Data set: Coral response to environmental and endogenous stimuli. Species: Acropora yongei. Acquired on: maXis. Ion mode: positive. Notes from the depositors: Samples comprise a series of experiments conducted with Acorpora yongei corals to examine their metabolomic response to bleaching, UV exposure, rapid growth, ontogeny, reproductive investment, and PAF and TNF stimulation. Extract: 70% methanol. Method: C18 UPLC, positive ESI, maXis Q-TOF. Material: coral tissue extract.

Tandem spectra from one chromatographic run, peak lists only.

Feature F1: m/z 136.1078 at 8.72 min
121.088	100
120.081	24
136.110	23
106.066	22
134.099	13
118.069	13
122.091	8
108.082	8
107.068	7
93.067	6
94.062	6
106.084	4

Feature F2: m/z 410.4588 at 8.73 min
165.067	100
150.086	87
279.145	78
186.221	73
231.127	70
369.829	70
214.246	69
286.181	65
278.181	64
242.287	62
163.966	59
150.128	58
275.139	58
408.295	58

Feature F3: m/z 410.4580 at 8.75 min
140.991	100
139.038	88
156.994	70
351.135	68
347.145	63
287.233	62
222.906	60
371.159	51
305.165	47
391.238	47
119.089	42
172.905	42
185.004	40
323.855	37

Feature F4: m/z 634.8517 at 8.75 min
226.952	100
598.397	23
123.046	17
237.114	17
322.863	15
165.054	14
207.078	13
301.032	12
275.143	12
158.965	11
399.194	11
224.862	11
332.925	10
448.799	10

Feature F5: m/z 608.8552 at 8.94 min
607.287	100
336.924	42
404.915	38
334.250	20
213.170	18
158.964	18
407.092	18
422.956	16
226.955	16
266.116	15
395.250	15
263.112	15
210.078	14
221.120	14

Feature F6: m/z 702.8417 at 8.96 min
226.951	100
362.934	28
158.964	23
430.910	18
394.290	16
633.184	15
393.330	13
403.783	13
330.250	12
160.971	12
429.176	11
243.938	11
505.205	11
412.884	10

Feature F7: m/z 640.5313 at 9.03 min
297.204	100
226.952	63
285.280	53
249.151	47
638.526	45
165.161	41
159.970	40
394.883	40
144.103	38
213.115	35
177.165	35
203.136	34
174.944	34
299.228	34

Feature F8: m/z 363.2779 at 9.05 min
123.080	100
179.145	87
137.097	49
307.231	40
158.965	35
90.980	30
167.150	23
124.088	23
331.266	22
279.228	21
145.065	20
189.160	20
165.126	19
122.977	19

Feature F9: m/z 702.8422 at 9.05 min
226.951	100
158.963	25
417.294	22
294.939	21
362.929	21
90.977	17
700.519	16
296.991	15
107.966	14
605.491	13
423.945	13
197.075	12
305.169	12
461.215	12

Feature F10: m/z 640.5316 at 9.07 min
297.206	100
195.174	60
553.218	42
356.275	38
446.953	38
638.191	37
501.494	36
284.926	35
267.266	34
638.535	33
300.872	32
196.179	29
617.577	29
151.149	28

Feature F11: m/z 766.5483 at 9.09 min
184.074	100
362.918	17
185.071	15
226.951	10
731.465	8
404.903	8
288.921	8
584.821	7
456.831	7
703.437	7
197.083	6
294.939	6
183.237	6
233.234	6

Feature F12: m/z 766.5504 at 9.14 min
184.074	100
226.953	20
430.918	16
362.923	13
200.949	12
186.077	9
615.580	9
645.897	9
711.495	8
185.074	8
394.230	8
505.294	8
650.853	8
228.960	8

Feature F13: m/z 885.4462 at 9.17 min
817.485	100
818.492	82
583.284	45
584.277	25
786.875	22
226.955	21
582.809	21
819.510	21
841.623	21
820.519	18
608.846	18
329.242	17
548.162	17
417.203	16

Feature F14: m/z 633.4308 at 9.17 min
226.953	100
331.225	30
362.926	22
159.120	20
161.132	17
163.150	14
285.221	14
158.963	12
229.197	12
458.370	12
129.068	11
135.122	11
155.078	11
172.134	10

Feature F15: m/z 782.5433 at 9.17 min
184.075	100
764.555	17
158.964	15
362.923	11
226.953	10
765.566	10
779.390	10
366.896	9
184.122	8
334.295	8
378.906	8
441.276	8
361.265	8
185.079	7

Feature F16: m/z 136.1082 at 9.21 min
121.088	100
120.081	87
106.063	71
136.111	64
134.097	34
122.092	13
103.050	11
119.074	10
115.054	10
119.060	10
124.079	10
92.058	8
95.069	8
133.091	8

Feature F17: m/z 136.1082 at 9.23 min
121.089	100
134.097	47
106.065	35
120.080	33
107.071	21
95.084	10
122.094	9
92.069	9
91.051	9
118.065	8
133.070	8
121.137	8
103.056	5

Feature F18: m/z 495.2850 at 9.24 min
158.964	100
226.953	22
393.358	19
493.328	17
242.052	16
193.117	15
225.110	15
461.895	15
294.937	14
396.867	13
119.085	13
351.212	13
393.300	12
493.235	12

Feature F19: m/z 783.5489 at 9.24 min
393.299	100
413.265	64
394.302	25
414.268	16
184.074	14
395.305	4

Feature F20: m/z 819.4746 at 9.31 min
517.282	100
226.957	56
283.109	46
477.195	41
303.148	35
200.955	34
654.366	33
488.891	33
633.515	33
667.855	33
472.909	32
516.929	32
518.849	32
758.530	32

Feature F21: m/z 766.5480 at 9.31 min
184.074	100
226.953	30
362.928	23
393.297	15
408.242	13
363.932	13
381.295	12
423.068	12
158.964	12
294.943	11
349.195	11
185.078	11
395.294	10
288.925	10

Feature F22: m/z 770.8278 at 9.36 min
184.072	100
226.952	70
430.916	50
158.963	36
413.268	33
362.928	32
431.904	23
294.943	20
414.266	20
446.897	19
768.468	19
185.073	18
150.127	18
187.087	18

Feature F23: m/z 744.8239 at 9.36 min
336.921	100
158.964	37
200.955	33
226.950	29
404.918	25
700.752	19
376.343	18
294.942	18
473.899	18
446.910	17
355.228	16
406.959	16
336.991	16
643.424	16

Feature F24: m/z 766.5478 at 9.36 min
184.074	100
226.951	32
185.077	20
362.927	17
430.918	16
393.294	12
498.898	12
296.925	11
599.870	11
244.986	10
564.290	10
447.874	9
323.173	9
132.983	9

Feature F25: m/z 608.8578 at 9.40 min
200.954	100
226.952	23
294.954	20
447.905	20
134.999	16
470.334	16
235.123	16
201.954	15
265.961	15
249.157	14
321.206	14
261.086	14
307.146	13
252.881	13

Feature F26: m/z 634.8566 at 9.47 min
226.951	100
362.927	56
430.916	37
200.950	22
227.957	17
431.921	17
265.966	16
277.175	16
153.058	15
324.132	15
294.941	15
150.129	14
431.123	14
158.964	13

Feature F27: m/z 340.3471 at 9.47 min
170.157	100
135.051	76
231.054	70
338.337	60
310.158	49
337.167	42
338.198	42
137.094	40

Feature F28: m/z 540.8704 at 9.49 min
200.953	100
158.965	30
319.912	19
129.988	16
267.872	16
132.985	14
308.165	14
538.594	14
420.345	13
257.260	13
362.937	13
270.278	13
325.255	12
230.936	12

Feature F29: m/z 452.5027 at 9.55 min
443.996	100
158.959	94
322.240	77
389.318	71
189.039	70
230.057	66
243.282	66
256.300	63
242.281	61
214.252	59
254.151	59
181.957	53
226.950	53
361.237	50

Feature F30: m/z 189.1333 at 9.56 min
134.095	100
149.119	37
148.113	15
174.118	14
172.108	13
173.107	13
121.089	12
106.906	11
156.085	10
150.121	10
169.080	10
135.098	8
136.853	8
187.126	7

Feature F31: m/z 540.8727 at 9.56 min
200.953	100
294.865	22
140.085	15
139.076	14
337.187	13
135.054	13
320.803	12
365.190	12
252.128	12
297.245	12
336.945	12
157.093	11
253.920	11
435.097	11

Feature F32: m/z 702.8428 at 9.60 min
226.951	100
362.926	29
430.912	24
699.502	9
294.941	8
325.051	7
592.852	7
228.962	7
406.956	7
430.869	7
438.890	6
515.364	6
128.861	6
236.125	6

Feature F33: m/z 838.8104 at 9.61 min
362.927	100
226.950	67
430.909	55
498.901	21
200.953	21
173.080	18
294.940	17
374.893	16
447.887	16
363.919	15
89.120	14
402.180	14
495.831	14
531.114	14

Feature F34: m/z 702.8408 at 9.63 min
226.953	100
430.917	31
362.917	28
360.043	14
226.981	12
401.216	12
294.942	11
363.909	11
158.967	11
167.044	11
179.101	11
382.847	11
517.486	11
311.936	10

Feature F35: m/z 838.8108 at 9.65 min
430.912	100
226.951	70
362.931	42
515.880	23
200.950	17
343.199	17
498.896	16
158.967	15
442.287	15
545.275	15
472.900	14
731.865	14
361.090	13
159.972	13

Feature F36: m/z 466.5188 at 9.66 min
237.117	100
401.263	83
242.290	81
329.848	78
128.956	74
240.006	72
353.880	72
388.180	72
192.998	66
194.935	64
226.953	64
399.185	55
301.214	47
215.110	45

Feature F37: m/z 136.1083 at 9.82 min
121.089	100
120.081	58
106.065	49
136.111	29
134.097	25
122.092	22
121.110	11
107.073	7
91.055	6
94.072	5
103.056	5
119.071	5
104.056	5
115.051	5

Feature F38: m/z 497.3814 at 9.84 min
158.965	100
226.952	61
298.911	10
90.979	9
237.114	8
266.961	8
293.104	8
343.255	7
294.930	7
296.090	7
159.969	7
250.163	7
491.967	7
490.701	7

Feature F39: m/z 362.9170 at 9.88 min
158.966	100
90.976	61
268.293	28
242.049	26
275.212	23
179.141	19
361.226	17
184.887	16
240.058	16
343.177	16
306.215	16
348.165	16
226.951	15
361.255	15

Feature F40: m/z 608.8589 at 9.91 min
200.953	100
226.952	14
158.968	14
336.928	13
197.981	11
420.806	9
331.266	8
520.250	8
135.001	8
545.233	8
132.985	8
123.041	8
466.538	8
214.124	7

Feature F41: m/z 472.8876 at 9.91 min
200.952	100
158.964	44
471.379	43
226.950	42
432.141	39
135.002	38
323.098	38
166.943	32
195.099	32
251.174	32
289.788	30
337.796	30
132.990	29
249.163	27

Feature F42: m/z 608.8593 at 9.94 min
200.953	100
336.927	98
404.913	49
606.289	27
472.910	23
582.871	22
265.896	18
141.094	17
470.947	17
268.939	17
430.916	16
226.953	16
265.958	16
606.448	16

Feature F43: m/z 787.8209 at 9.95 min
226.950	100
243.939	27
242.935	20
447.892	19
362.933	16
653.329	16
729.479	16
310.922	15
500.399	15
404.925	14
313.013	14
528.898	14
786.037	14
185.082	13

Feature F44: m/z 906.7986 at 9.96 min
430.915	100
362.927	60
226.951	46
566.882	25
634.907	22
499.907	21
498.908	18
129.051	17
489.886	17
294.935	17
567.848	16
324.166	16
129.989	15
510.920	15

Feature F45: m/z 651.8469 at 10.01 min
226.952	100
243.943	24
228.951	21
361.169	20
472.909	18
141.047	18
326.898	18
537.343	17
624.804	17
244.979	17
106.951	17
361.203	17
200.954	16
317.018	16

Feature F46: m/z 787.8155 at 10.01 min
226.951	100
447.911	32
514.894	28
336.925	26
378.913	23
310.935	23
362.922	21
446.898	21
237.828	19
650.838	19
399.169	19
371.177	19
379.933	19
158.961	17

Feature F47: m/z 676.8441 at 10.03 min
404.917	100
336.927	64
200.951	44
498.903	43
472.906	32
226.953	28
265.965	27
270.980	21
337.939	21
158.968	21
215.142	20
101.093	19
201.960	18
216.924	18

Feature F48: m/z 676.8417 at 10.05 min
200.950	100
336.927	96
226.952	84
265.956	29
430.910	27
447.891	20
250.178	20
605.484	20
407.285	20
321.230	19
305.181	18
467.888	18
355.221	18
378.915	18

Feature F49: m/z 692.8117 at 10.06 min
226.953	100
362.924	42
413.263	29
265.959	27
216.927	26
404.918	23
323.156	21
132.987	20
279.181	18
570.856	18
638.865	18
366.883	18
421.893	18
333.156	18

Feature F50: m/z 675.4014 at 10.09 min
200.952	100
226.953	92
336.926	79
158.968	34
270.983	30
265.962	29
673.517	21
242.950	21
400.219	20
393.993	20
201.954	19
264.919	19
404.909	18
472.082	18

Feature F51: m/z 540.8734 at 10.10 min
200.954	100
226.956	23
158.961	18
521.264	14
269.961	12
539.274	12
434.250	12
367.899	12
294.937	11
265.974	11
539.353	11
270.980	10
471.206	10
252.876	10

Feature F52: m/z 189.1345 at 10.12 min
134.098	100
149.120	77
135.102	36
119.072	33
173.130	22
133.845	21
160.104	19
172.118	19
107.087	17
146.115	17
159.089	16
175.139	16
117.073	16
150.125	15

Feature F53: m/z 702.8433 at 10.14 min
226.953	100
362.930	24
294.940	17
430.914	11
158.965	11
227.955	8
700.443	5
499.365	5
527.475	5
367.181	5
140.148	5
323.922	5
555.452	5
255.116	5

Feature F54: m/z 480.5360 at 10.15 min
162.943	100
405.340	97
265.964	86
175.948	81
437.257	81
470.031	78
269.059	76
284.325	71
342.262	71
410.283	70
413.271	70
135.005	68
240.907	67
411.295	67

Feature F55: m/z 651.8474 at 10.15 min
226.953	100
379.916	15
242.929	14
242.850	13
243.941	12
446.894	12
649.372	12
378.904	12
200.955	12
244.981	12
547.451	12
584.379	12
328.887	12
309.988	11

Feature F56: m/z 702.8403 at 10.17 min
226.951	100
294.935	19
362.927	19
158.963	16
430.917	9
227.957	8
200.948	8
90.978	7
163.037	6
631.431	6
531.871	6
203.093	5
549.380	5
253.123	5

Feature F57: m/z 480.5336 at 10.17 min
228.276	100
216.914	88
149.032	78
184.895	77
189.127	66
256.298	64
421.247	62
259.172	56
279.157	56
413.255	55
158.961	53
278.177	51
107.964	49
278.084	49

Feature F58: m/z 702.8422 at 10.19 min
226.953	100
362.928	19
430.916	14
158.965	13
294.939	12
363.928	8
90.979	8
481.893	8
311.290	8
242.923	7
200.952	7
413.264	7
531.423	7
529.475	7

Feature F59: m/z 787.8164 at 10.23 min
226.953	100
336.933	40
785.189	38
378.913	32
404.921	30
362.933	27
379.910	27
243.941	26
184.074	25
327.011	25
351.926	24
446.911	24
90.977	23
567.888	22

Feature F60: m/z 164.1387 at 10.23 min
135.104	100
134.097	58
149.119	37
148.115	12
121.092	11
120.083	9
122.103	8
132.080	8
149.142	8
136.107	7
122.087	7
146.096	6
133.107	6
106.070	6
